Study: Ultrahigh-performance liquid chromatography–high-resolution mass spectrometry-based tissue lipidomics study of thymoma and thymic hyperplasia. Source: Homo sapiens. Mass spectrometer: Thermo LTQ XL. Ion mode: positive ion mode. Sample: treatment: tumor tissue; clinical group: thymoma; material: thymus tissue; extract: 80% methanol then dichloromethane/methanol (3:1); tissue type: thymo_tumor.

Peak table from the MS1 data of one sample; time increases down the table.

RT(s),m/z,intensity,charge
1040,904.869,2.7e4,1
1040,860.806,1.7e4,1
1041,883.772,7.2e4,1
1041,384.331,1.9e4,-
1042,384.336,4.8e4,-
1042,338.335,1.7e4,-
1045,862.821,1.6e4,1
1046,866.816,2.1e4,1
1047,123.055,6.2e4,-
1047,892.831,4.1e4,1
1047,918.846,3.0e4,1
1052,138.055,1.6e5,-
1053,932.864,1.4e5,1
1054,958.878,3.8e4,1
1054,911.802,1.8e4,1
1054,937.819,1.5e4,1
1055,384.337,3.7e4,-
1055,384.358,3.7e4,-
1057,881.835,3.7e4,1
1062,384.336,3.2e4,-
1062,198.155,1.7e4,-
1063,920.862,2.5e4,1
1069,174.160,1.3e5,-
1069,934.879,5.8e4,-
1069,960.895,4.9e4,1
1069,908.863,3.9e4,1
